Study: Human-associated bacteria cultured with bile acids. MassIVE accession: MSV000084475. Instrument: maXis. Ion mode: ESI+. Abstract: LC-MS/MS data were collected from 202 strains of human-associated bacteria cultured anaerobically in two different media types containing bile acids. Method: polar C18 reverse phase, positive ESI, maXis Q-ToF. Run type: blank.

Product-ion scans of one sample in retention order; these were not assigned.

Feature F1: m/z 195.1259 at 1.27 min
80.9442 8
91.0559 8
107.0505 40
124.1139 9
135.0451 100
141.9731 7
149.0454 9
154.0730 8
169.1323 12
170.9187 11

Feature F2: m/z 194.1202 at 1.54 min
94.0675 9
107.0490 60
122.1110 9
124.1150 9
135.0438 100
139.9410 10
152.9697 8
154.9463 8
168.9267 7
186.9358 10

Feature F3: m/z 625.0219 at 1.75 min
477.9883 5
540.0059 12
558.0159 5
622.0289 100
623.0325 18

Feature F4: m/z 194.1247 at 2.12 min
100.0736 6
107.0500 100
108.0531 20
135.0441 74
136.0524 6
150.9374 9
152.9352 7
169.0719 8
170.9158 7
180.9102 7

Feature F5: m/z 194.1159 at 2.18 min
76.9306 6
84.9607 18
93.0197 7
107.0501 82
108.0536 7
109.9274 8
135.0445 100
136.0473 12
158.0086 8
172.9534 8

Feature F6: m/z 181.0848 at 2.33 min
84.9589 9
88.9297 20
90.9489 10
97.9694 100
113.9640 31
115.0544 20
120.0523 10
159.9684 15
176.9809 21
177.9610 10

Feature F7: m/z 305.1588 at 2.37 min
97.9673 8
130.1055 8
157.9238 9
163.9164 11
199.1007 7
275.1708 7
276.0302 11
286.1977 7
297.7309 6
305.1582 100

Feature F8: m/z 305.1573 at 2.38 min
84.0825 12
85.0853 9
146.9076 11
164.0677 9
173.0602 9
179.8752 9
251.9263 9
265.0166 11
295.1011 12
305.1582 100

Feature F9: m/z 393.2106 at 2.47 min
84.9633 10
267.0435 6
281.1064 6
293.0504 6
296.8151 7
319.0121 6
329.0480 7
335.1451 5
361.8542 7
393.2099 100

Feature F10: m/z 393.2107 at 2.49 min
84.9607 9
204.0101 10
214.0776 8
219.9561 10
223.8479 8
263.0866 9
273.0676 8
327.1841 12
363.1515 9
393.2098 100

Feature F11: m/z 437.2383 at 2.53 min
174.9738 10
236.0383 10
244.9154 9
266.9257 10
295.2027 11
301.0779 13
365.8202 13
376.3760 10
393.2567 10
437.2364 100

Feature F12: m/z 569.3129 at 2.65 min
148.9506 11
273.9208 9
276.8253 9
279.1200 11
314.0417 8
387.9723 8
416.8663 9
454.9388 9
526.0785 8
569.3132 100

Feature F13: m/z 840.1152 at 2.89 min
138.0947 7
219.0634 11
219.1001 100
220.1041 14
369.0013 7
400.2300 7
435.2001 7
447.8778 6
620.1288 7
791.0068 8

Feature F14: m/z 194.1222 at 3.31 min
107.0492 65
132.9797 8
135.0451 100
136.0488 14
136.9272 7
137.0814 6
157.0212 9
171.0327 7
186.9268 5
188.9293 5

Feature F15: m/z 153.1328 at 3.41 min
90.9465 69
92.9041 40
95.0856 55
96.9387 37
111.0907 81
112.0753 53
117.0579 87
134.9426 100
138.9939 58

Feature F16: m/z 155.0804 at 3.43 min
83.9416 8
88.9560 14
99.1019 14
108.0588 10
116.9323 13
123.0597 8
125.1077 28
127.0906 12
138.9796 8
153.1399 100

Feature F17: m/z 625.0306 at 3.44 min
393.9716 4
475.9964 4
477.9872 5
540.0078 15
558.0150 5
622.0284 100
623.0309 15

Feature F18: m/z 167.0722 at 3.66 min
84.9602 100
102.9758 12
107.0620 9
118.9190 6
120.0866 16
124.0864 10
139.0907 9
144.9996 11
150.8940 8

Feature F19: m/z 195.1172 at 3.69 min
79.0558 16
94.0616 9
107.0494 35
135.0452 100
136.0455 15
137.0954 8
156.9716 8
162.8953 7
178.1199 11
193.0274 8

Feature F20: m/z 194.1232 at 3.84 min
102.9501 7
105.0731 9
107.0501 84
130.8917 8
133.9678 11
134.9456 8
135.0430 100
135.0751 7
148.0964 10
148.9015 7

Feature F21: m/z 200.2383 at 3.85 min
108.9944 4
116.1449 37
128.9503 4
133.9734 4
138.9606 4
146.0615 5
158.9708 6
162.9662 4
181.1142 4
200.2395 100

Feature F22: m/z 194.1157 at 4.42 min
84.9591 9
93.0585 6
107.0498 53
108.0504 5
130.9348 6
135.0446 100
136.0476 6
136.9387 4
158.0146 4
194.1194 11

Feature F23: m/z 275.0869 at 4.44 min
88.0772 50
98.0971 15
106.0876 86
114.0561 15
135.0927 20
137.0986 19
198.9355 19
230.2459 38
256.2638 100
268.7831 21

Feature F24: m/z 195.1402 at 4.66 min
77.0378 7
81.0723 8
101.9838 6
107.0492 34
108.0510 14
121.0605 9
135.0436 100
136.0500 14
152.9591 7
186.9230 8

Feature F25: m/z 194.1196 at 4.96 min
81.9416 10
107.0484 39
108.0527 7
135.0457 100
136.0477 10
140.9764 8
151.0893 6
162.9414 10
163.1129 7
194.1190 18

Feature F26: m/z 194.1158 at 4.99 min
79.0556 6
89.0460 10
98.9405 5
107.0507 95
108.0509 8
133.0671 6
134.9039 5
135.0456 100
136.0479 15

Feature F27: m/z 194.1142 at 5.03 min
84.9609 10
107.0496 91
108.0535 11
135.0452 100
136.0462 22
140.9511 8
147.0979 9
163.0068 7
169.9300 7
194.1147 15

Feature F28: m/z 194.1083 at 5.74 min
100.9366 6
107.0505 44
109.0765 5
116.9744 5
124.0544 8
131.0119 9
135.0157 7
135.0446 100
170.9260 6
188.9347 5

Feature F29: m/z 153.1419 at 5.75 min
90.9053 10
96.0795 7
125.1063 24
153.1399 100

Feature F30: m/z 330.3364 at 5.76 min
78.9827 9
171.0863 8
175.9611 12
248.8358 7
252.9534 7
260.8309 7
269.0771 7
281.0889 9
312.3272 23
330.3401 100

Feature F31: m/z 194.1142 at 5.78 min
84.9607 11
95.0829 11
100.9386 9
102.9480 8
105.0684 16
107.0507 100
135.0450 95
137.0511 9
167.0209 9
194.1169 14

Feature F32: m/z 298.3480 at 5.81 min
102.1298 15
119.0859 7
123.1198 5
152.9563 6
173.9165 5
184.2121 9
186.2230 100
215.2571 8
260.8443 6
298.3507 91

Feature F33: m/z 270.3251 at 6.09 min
99.0458 42
100.1086 45
102.1328 67
167.1074 44
186.2219 100
188.2283 29
223.1380 39
232.1057 36
254.2513 36
263.0952 32

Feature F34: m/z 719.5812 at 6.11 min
90.9765 9
117.9577 10
125.0023 20
184.0760 100
242.8734 12
252.1490 11
350.8569 9
394.8248 9
545.7208 10
563.5643 8

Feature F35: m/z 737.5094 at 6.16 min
90.9776 7
104.1066 8
125.0014 7
184.0742 100
185.0727 8
235.0046 6
308.0325 6
394.8885 5
573.1878 6
737.5056 16

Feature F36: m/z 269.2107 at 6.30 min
95.0846 7
184.2078 26
186.2236 100
187.2269 16
211.1155 16
231.0705 11
255.1320 9

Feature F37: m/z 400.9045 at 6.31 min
90.9744 91
94.9454 76
115.0878 87
120.9871 76
121.9555 80
155.0875 87
197.1551 100
255.0001 96
257.0688 98
337.2057 83

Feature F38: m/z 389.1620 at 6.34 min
91.0549 32
211.0219 21
229.0345 100
247.0479 78
248.0502 18
287.0565 28
305.0645 43
306.0632 16
323.0782 60
324.0791 29

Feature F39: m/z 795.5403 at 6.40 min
200.9506 9
226.9554 9
282.2815 9
310.9213 10
320.8609 10
442.8408 10
542.4741 10
543.5101 12
667.4868 11
795.5437 100

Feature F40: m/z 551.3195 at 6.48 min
81.0704 9
132.1037 7
177.0884 8
184.0726 8
224.8785 10
303.1437 8
314.2038 7
364.0245 9
372.0719 11
551.3164 100

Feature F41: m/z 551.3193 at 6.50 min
158.9643 9
169.0472 10
184.8905 7
209.1517 8
252.2721 8
252.8810 10
284.1531 8
291.9023 9
432.2524 8
551.3120 100

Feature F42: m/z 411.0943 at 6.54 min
121.0617 9
124.9602 11
130.0699 12
221.0736 11
241.0276 12
256.2645 8
331.0259 10
341.2480 13
373.3302 10
411.0976 100

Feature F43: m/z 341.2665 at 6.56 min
121.1036 7
137.0563 5
184.0699 10
186.0767 5
195.0872 5
237.0677 5
255.2437 7
264.2697 14
281.1711 5
341.2695 100

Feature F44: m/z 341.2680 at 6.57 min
150.1367 7
159.0374 6
165.0497 5
184.0756 32
186.0946 7
262.2654 8
264.2729 16
297.3366 5
339.2532 8
341.2684 100

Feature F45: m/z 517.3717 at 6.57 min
102.1309 6
170.0321 7
184.0743 11
184.8901 20
222.9782 7
242.1858 6
242.8897 6
265.2738 6
361.7588 8
517.3763 100

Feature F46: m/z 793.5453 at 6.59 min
104.1096 27
184.0748 44
320.8668 16
542.4949 34
543.4919 24
666.4826 100
667.5005 79
725.5568 82
727.5838 20
736.5577 20

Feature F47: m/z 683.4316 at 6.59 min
155.0146 7
216.9260 7
265.2629 6
315.1911 6
346.7896 6
353.9186 8
377.2482 7
496.4460 7
588.5433 10
683.4321 100

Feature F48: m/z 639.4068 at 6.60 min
161.0114 6
184.8871 7
204.0869 7
265.2746 12
295.1244 6
426.8195 7
546.3497 6
552.2875 7
625.3354 8
639.4036 100

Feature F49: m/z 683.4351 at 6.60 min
184.0776 11
208.0625 9
226.9462 18
265.2716 10
345.2399 13
518.8423 13
539.5234 9
611.3576 9
652.2846 9
683.4362 100

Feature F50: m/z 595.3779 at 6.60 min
184.8924 10
243.1167 10
252.8742 7
282.3118 7
312.3340 9
322.8587 11
414.7616 8
465.1435 7
477.2905 7
595.3834 100

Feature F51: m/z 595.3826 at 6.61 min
140.0712 8
184.8848 13
200.9489 12
252.8757 20
284.8062 8
304.6929 8
313.3277 8
320.8630 18
593.3974 10
595.3830 100

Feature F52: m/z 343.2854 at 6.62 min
80.9472 5
82.0645 6
87.0995 6
109.1034 7
133.0989 5
135.1192 5
184.0721 38
264.2710 21
265.2750 13
341.2653 100

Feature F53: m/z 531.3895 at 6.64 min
90.9744 15
171.1072 11
216.9272 9
260.8579 8
328.8955 8
411.0963 8
422.1414 9
514.5883 9
529.3665 10
531.3851 100

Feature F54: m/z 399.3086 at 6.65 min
115.9644 14
175.0025 11
184.0651 10
224.8829 8
255.9991 9
259.1960 13
264.2654 9
291.1503 8
397.2921 25
399.3069 100

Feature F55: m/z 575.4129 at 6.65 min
133.0222 6
147.0668 4
152.0629 5
163.0852 6
184.0738 5
346.9857 6
398.2870 5
453.2702 4
573.4051 12
575.4108 100

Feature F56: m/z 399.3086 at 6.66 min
86.0990 4
152.9936 4
179.0337 3
184.0749 12
205.0737 4
231.0908 3
247.1066 4
283.1469 3
302.8550 3
399.3091 100

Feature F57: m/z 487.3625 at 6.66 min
124.0516 2
128.9538 5
200.1991 2
228.2282 5
284.1965 2
312.2931 2
399.3101 2
418.2283 2
485.3465 3
487.3601 100

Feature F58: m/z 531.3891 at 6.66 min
85.0987 3
129.1053 3
184.8904 3
284.8080 3
319.8918 3
346.7972 3
364.8057 3
410.6559 4
485.3613 3
531.3885 100

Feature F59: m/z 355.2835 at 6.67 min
90.9780 4
115.0588 10
119.0525 6
125.0021 5
133.0695 4
184.0734 21
184.8903 6
264.2654 9
265.2739 7
355.2813 100

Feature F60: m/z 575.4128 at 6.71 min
85.1048 3
91.0440 2
171.0642 2
370.7929 2
377.1352 2
384.7722 2
417.2486 2
543.7957 2
573.3953 2
575.4123 100
